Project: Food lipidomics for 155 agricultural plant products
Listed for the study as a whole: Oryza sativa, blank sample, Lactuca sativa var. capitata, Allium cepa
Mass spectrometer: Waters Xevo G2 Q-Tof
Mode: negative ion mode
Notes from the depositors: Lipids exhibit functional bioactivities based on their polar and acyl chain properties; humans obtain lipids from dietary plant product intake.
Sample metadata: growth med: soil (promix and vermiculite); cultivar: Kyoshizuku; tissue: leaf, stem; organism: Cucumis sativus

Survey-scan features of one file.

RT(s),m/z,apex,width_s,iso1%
536,695.4720,7.7e2,7,-
536,756.4471,4.2e2,5,-
536,199.8105,2.7e2,2,-
536,159.9772,2.6e2,2,-
536,138.0194,2.1e2,1,-
537,136.0507,3.1e2,2,-
537,182.8389,2.4e2,2,-
537,142.8874,2.3e2,2,-
537,694.4604,6.1e2,10,-
537,197.8085,5.6e2,1,-
537,937.5462,4.1e2,3,91
537,199.8061,2.3e2,3,-
537,219.8482,2.2e2,4,-
537,939.5418,5.0e2,1,-
537,937.5268,4.2e2,2,-
537,692.4294,3.5e2,2,-
538,146.9690,3.7e2,2,-
538,142.8805,4.8e2,2,-
538,160.8930,2.4e2,2,-
538,732.4501,2.9e2,4,-
538,951.5152,2.3e2,3,79
539,197.8110,6.3e2,6,-
539,791.4167,2.1e2,1,-
539,144.8831,4.8e2,7,-
539,697.4744,3.2e2,2,-
540,937.5409,3.6e2,6,-
540,134.0355,2.7e2,6,-
540,767.4230,2.1e2,2,-
540,756.4384,3.3e2,3,-
540,195.8144,5.1e2,4,-
540,754.4368,4.0e2,2,-
540,322.7179,3.6e2,4,-
540,751.4058,3.2e2,2,-
540,137.0355,2.0e2,2,-
540,670.4593,5.5e2,7,-
540,696.4742,3.9e2,5,-
540,938.5331,2.5e2,2,-
540,231.9337,2.1e2,2,-
541,158.8945,2.2e2,3,-
541,672.4679,4.8e2,7,-
541,756.4535,2.5e2,2,-
541,734.4490,2.0e2,3,-
541,320.7196,3.4e2,2,-
542,219.8484,2.3e2,2,-
542,148.0526,2.3e2,3,-
542,299.2056,6.8e2,2,-
542,187.9405,1.9e2,1,-
542,107.0259,3.2e2,1,-
543,755.4449,2.6e2,2,-
543,142.8849,4.5e2,1,-
543,673.4873,2.2e2,2,-
544,255.8259,1.9e2,2,-
544,182.8413,2.0e2,2,-
544,755.4393,3.9e2,1,-
544,938.5476,3.7e2,2,-
544,195.8154,5.3e2,4,-
544,937.5610,3.5e2,2,-
544,136.0491,2.5e2,1,-
545,219.8460,4.5e2,2,-
545,692.4429,4.6e2,6,-
545,199.8053,4.2e2,1,-
545,300.2023,2.7e2,3,-
545,299.1994,5.2e2,4,-
546,101.9375,3.5e2,2,-
546,219.8498,3.3e2,3,-
546,696.4675,4.0e2,2,-
546,195.8129,7.8e2,4,-
546,953.5204,4.4e2,2,-
546,134.0375,3.8e2,2,-
546,231.9352,2.0e2,2,-
547,694.4520,3.9e2,4,-
547,692.4524,3.9e2,2,-
547,219.8455,3.5e2,2,-
547,697.4970,3.0e2,3,-
547,672.4728,6.0e2,2,-
547,136.0557,2.4e2,4,-
547,320.7205,4.8e2,5,-
547,130.0449,3.1e2,2,-
547,107.0307,2.3e2,2,-
547,124.0514,2.0e2,3,-
548,732.4476,2.3e2,3,-
549,698.4803,2.2e2,1,-
549,221.8454,2.3e2,2,-
549,952.5117,3.6e2,4,-
549,692.4428,3.4e2,4,-
549,322.7180,3.6e2,1,-
550,106.0448,2.9e2,1,-
550,146.9676,3.1e2,1,-
550,136.0479,2.0e2,3,-
551,694.4534,4.3e2,4,-
551,953.5206,2.1e2,2,-
551,144.8833,3.1e2,7,-
551,696.4663,2.8e2,2,-
551,319.2270,2.2e2,3,-
552,107.0254,2.1e2,2,-
552,146.9681,2.3e2,2,-
552,485.2904,2.1e2,1,-
552,299.2005,6.7e2,1,-
552,255.8232,2.8e2,3,-
553,134.0346,2.7e2,2,-
554,820.5335,4.2e2,3,-
554,187.9392,2.8e2,2,-
554,670.4552,7.5e2,2,-
554,937.5400,5.4e2,5,-
554,939.5430,4.6e2,3,-
554,938.5567,4.5e2,3,-
554,819.5365,5.5e2,2,-
554,320.7241,3.5e2,2,-
554,162.8433,2.6e2,1,-
554,243.8953,2.3e2,4,-
554,734.4676,2.2e2,2,-
555,106.0405,3.3e2,4,-
555,954.5361,2.6e2,4,-
555,322.7176,4.1e2,2,-
555,694.4624,3.6e2,2,-
555,123.0587,2.5e2,4,-
555,300.2072,2.2e2,3,-
555,219.8481,4.3e2,2,-
555,137.0363,2.6e2,2,-
555,148.0519,4.4e2,2,-
555,146.9703,3.2e2,4,-
556,976.8302,3.0e2,3,-
556,940.5412,2.8e2,3,-
556,754.4356,6.7e2,2,-
557,756.4511,4.0e2,4,-
557,159.8930,2.6e2,2,-
557,164.0463,2.4e2,3,-
557,159.9804,2.2e2,2,-
557,938.5342,4.6e2,2,-
558,732.4460,2.9e2,3,-
558,123.0548,2.8e2,3,-
558,124.0504,2.4e2,1,-
558,430.6440,2.1e2,3,-
558,106.0445,2.1e2,1,-
558,320.7165,3.4e2,2,-
558,322.7111,2.7e2,3,-
558,324.7154,2.6e2,3,-
558,142.8849,2.2e2,2,-
559,696.4740,5.3e2,2,-
559,976.8147,4.3e2,4,-
559,124.0548,2.4e2,3,-
559,300.2101,2.1e2,1,-
559,692.4329,5.5e2,2,-
559,146.9661,3.9e2,2,-
559,670.4590,6.7e2,3,-
560,130.0418,2.7e2,2,-
560,197.8104,5.4e2,11,-
560,732.4570,3.4e2,2,-
560,204.9334,2.3e2,3,-
561,938.5408,6.7e2,3,-
561,819.5292,4.6e2,1,-
561,694.4641,7.0e2,7,-
561,692.4496,4.2e2,5,-
561,697.4933,4.0e2,3,-
561,121.0396,2.5e2,2,-
561,106.0406,2.4e2,5,-
561,221.8420,3.0e2,6,-
562,324.7218,3.2e2,2,-
562,320.7230,3.0e2,2,-
562,134.0353,3.2e2,2,-
562,322.7128,3.9e2,2,-
562,954.5341,2.4e2,2,-
562,123.0586,3.2e2,1,-
563,975.8001,6.3e2,1,-
563,159.9789,2.9e2,2,-
563,257.8220,2.1e2,3,-
563,756.4574,3.8e2,10,-
563,137.0360,2.4e2,2,-
564,195.8114,6.5e2,7,-
564,673.4695,4.4e2,2,-
564,182.8626,2.3e2,2,-
564,776.4177,2.3e2,1,-
565,144.8838,4.8e2,3,-
565,106.0434,2.4e2,3,-
565,148.0519,2.0e2,2,-
565,951.5159,5.0e2,2,66
565,159.9769,3.4e2,3,-
565,697.5085,2.9e2,2,-
565,123.0574,2.4e2,2,-
565,955.5113,2.0e2,2,-
566,672.4813,4.9e2,3,-
566,938.5359,3.9e2,1,-
566,696.4626,2.6e2,5,-
566,320.7229,2.4e2,2,-
566,243.8994,2.4e2,4,-
566,732.4478,3.8e2,2,-
566,757.4539,3.8e2,2,-
567,299.2081,5.8e2,2,-
567,124.0510,2.3e2,2,-
567,754.4338,3.1e2,3,-
568,144.8816,6.4e2,3,-
568,136.0498,3.9e2,2,-
568,697.4814,3.1e2,2,-
568,146.9639,3.3e2,3,-
568,219.8478,2.4e2,5,-
569,257.8208,2.1e2,2,-
569,319.2307,2.3e2,4,-
570,148.0524,2.4e2,4,-
570,160.8955,2.0e2,2,-
570,691.4448,7.4e2,4,-
570,937.5197,3.9e2,4,-
570,778.4339,2.3e2,3,-
570,106.0440,2.2e2,3,-
570,142.8842,3.5e2,4,-
570,159.9808,2.9e2,2,-
571,136.0494,3.1e2,1,-
571,124.0549,2.7e2,3,-
571,138.0219,2.1e2,3,-
571,670.4592,7.1e2,6,-
571,696.4756,3.3e2,3,-
572,146.9672,4.9e2,6,-
572,952.5145,2.7e2,2,-
572,106.0429,2.2e2,2,-
572,197.8067,6.1e2,4,-
572,195.8130,5.7e2,5,-
572,144.8841,3.1e2,3,-
572,181.9378,2.0e2,2,-
572,951.5129,2.4e2,2,-
572,939.5481,2.1e2,2,-
572,695.4674,7.5e2,14,-
572,734.4634,2.8e2,3,-
573,286.7535,2.5e2,2,-
573,255.8246,2.0e2,2,-
573,320.7116,2.0e2,2,-
573,324.7167,2.6e2,4,-
574,320.7226,3.7e2,2,-
575,954.5299,2.2e2,2,-
575,134.0356,3.1e2,1,-
575,758.4706,3.9e2,1,-
575,732.4434,4.6e2,3,-
575,938.5403,3.8e2,5,-
575,221.8422,2.6e2,3,-
575,243.9522,1.9e2,1,-
576,101.9367,2.8e2,4,-
576,755.4371,2.6e2,3,-
576,159.9767,1.9e2,3,-
576,195.8098,3.8e2,2,-
576,697.4769,3.7e2,2,-
576,756.4383,2.9e2,3,-
577,107.0235,1.9e2,2,-
578,144.8852,3.4e2,3,-
578,187.9424,3.4e2,2,-
578,673.4797,2.5e2,2,-
578,670.4582,6.4e2,6,-
578,123.0585,2.9e2,3,-
578,734.4553,2.6e2,3,-
578,146.9689,2.1e2,2,-
579,754.4349,5.0e2,7,-
579,322.7168,3.8e2,3,-
579,694.4595,3.8e2,5,-
579,758.4588,3.1e2,2,-
579,148.0504,2.8e2,4,-
579,255.8275,2.2e2,2,-
579,694.4489,4.7e2,3,-
579,187.9376,1.9e2,3,-
580,938.5331,4.4e2,2,-
580,672.4604,3.4e2,2,-
580,142.8838,2.9e2,1,-
580,180.8646,2.7e2,2,-
580,150.0682,2.4e2,2,-
580,124.0516,2.3e2,6,-
580,219.8493,4.3e2,3,-
580,319.2369,3.8e2,1,-
580,320.7136,3.6e2,2,-
580,106.0444,3.4e2,2,-
580,734.4678,2.0e2,2,-
581,754.4211,2.3e2,3,-
581,691.4378,7.9e2,10,-
581,937.5320,4.9e2,7,-
581,756.4576,4.5e2,3,-
581,673.4877,2.4e2,3,-
581,195.8117,4.7e2,3,-
581,144.8814,3.7e2,1,-
581,1003.8632,3.5e2,2,-
581,106.0387,2.3e2,3,-
582,146.8781,3.6e2,2,-
582,136.0517,2.8e2,3,-
582,1002.8449,2.8e2,2,-
583,134.8965,3.1e2,2,-
583,758.4615,2.0e2,3,-
583,938.5503,3.7e2,3,-
583,146.9677,3.3e2,3,-
583,670.4545,6.4e2,2,-
583,197.8126,4.2e2,3,-
583,672.4696,3.6e2,5,-
583,756.4684,3.4e2,3,-
584,197.8087,6.7e2,13,-
584,195.8074,4.4e2,2,-
584,951.5147,3.5e2,2,62
584,754.4275,3.7e2,2,-
584,219.8453,2.9e2,3,-
585,322.7137,5.3e2,4,-
585,320.7144,4.2e2,2,-
585,692.4405,2.3e2,2,-
585,195.8125,3.5e2,2,-
585,221.8461,2.4e2,3,-
585,952.5150,2.4e2,3,-
585,142.8833,3.9e2,4,-
585,121.0399,2.0e2,4,-
586,732.4607,4.2e2,2,-
586,937.5470,4.2e2,3,-
586,134.0382,2.4e2,1,-
586,123.0573,2.0e2,3,-
587,199.8032,4.5e2,2,-
587,136.0553,2.7e2,2,-
587,758.4751,2.4e2,3,-
587,257.8170,2.3e2,3,-
587,939.5459,2.2e2,3,-
588,146.9667,3.5e2,3,-
588,694.4546,4.2e2,4,-
589,938.5417,3.1e2,4,-
589,937.5372,3.1e2,5,-
589,756.4476,4.1e2,3,-
589,106.0429,2.8e2,9,-
589,124.0510,2.1e2,6,-
590,692.4365,4.3e2,3,-
590,320.7231,3.1e2,3,-
590,754.4289,3.0e2,4,-
590,159.9790,2.4e2,4,-
590,195.8129,4.9e2,9,-
590,1003.8470,4.4e2,2,52
591,691.4403,7.1e2,7,-
591,199.8065,3.7e2,2,-
591,696.4762,3.2e2,4,-
591,322.7173,3.2e2,2,-
591,123.0562,2.3e2,6,-
591,320.7182,2.9e2,2,-
592,134.0398,2.3e2,4,-
592,1002.8533,3.0e2,1,-
592,732.4440,2.8e2,3,-
592,199.8124,3.3e2,3,-
593,695.4627,5.9e2,3,-
593,142.8854,4.1e2,2,-
593,1472.9604,2.1e2,1,-
593,299.2049,6.7e2,2,-
593,219.8472,3.4e2,2,-
593,697.4844,3.2e2,6,-
593,121.0416,2.6e2,3,-
593,107.0255,3.5e2,2,-
593,778.4452,2.2e2,3,-
594,142.8835,3.8e2,4,-
594,732.4475,3.0e2,2,-
595,320.7154,3.4e2,2,-
595,673.4825,3.4e2,2,-
595,106.0399,2.1e2,3,-
596,756.4486,5.9e2,5,-
596,148.0525,3.9e2,2,-
596,203.9379,1.9e2,2,-
596,754.4206,2.8e2,4,-
596,697.4746,2.4e2,3,-
596,952.5252,2.3e2,2,-
597,197.8125,6.1e2,5,-
597,754.4474,2.9e2,2,-
597,162.8933,2.5e2,3,-
597,136.0523,2.4e2,4,-
597,694.4663,4.6e2,2,-
597,938.5372,2.1e2,1,-
598,757.4465,3.9e2,2,-
598,144.8837,3.4e2,2,-
598,732.4585,3.1e2,4,-
599,299.2041,6.4e2,7,-
599,144.8812,3.6e2,2,-
599,199.8075,3.1e2,2,-
599,187.9418,2.5e2,2,-
599,732.4414,2.2e2,4,-
599,219.8526,2.1e2,2,-
599,106.0401,2.8e2,1,-
599,734.4689,2.2e2,3,-
600,951.5157,3.1e2,4,-
600,159.9813,3.0e2,2,-
600,694.4542,3.8e2,2,-
600,938.5465,3.6e2,2,-
600,697.4952,2.7e2,3,-
600,729.4148,2.1e2,2,-
600,197.8089,6.4e2,9,-
600,754.4320,3.2e2,4,-
600,101.9340,2.2e2,2,-
601,939.5316,2.1e2,3,-
601,485.2858,2.9e2,2,-
602,670.4553,5.7e2,2,-
602,142.8828,4.2e2,3,-
602,320.7206,4.7e2,3,-
602,952.5194,4.4e2,4,-
602,300.2060,3.0e2,2,-
602,187.9454,2.8e2,3,-
603,243.9037,2.7e2,1,-
603,695.4666,7.4e2,10,-
603,951.5146,2.6e2,1,-
603,670.4665,5.8e2,2,-
603,320.7085,4.4e2,2,-
603,144.8818,3.7e2,4,-
603,673.4699,3.1e2,2,-
603,733.4477,2.7e2,2,-
604,322.7146,3.9e2,1,-
604,182.8382,1.9e2,3,-
604,692.4423,2.8e2,1,-
604,148.0535,2.0e2,1,-
604,121.0439,5.5e2,2,-
604,697.4795,2.7e2,2,-
605,146.8786,2.8e2,2,-
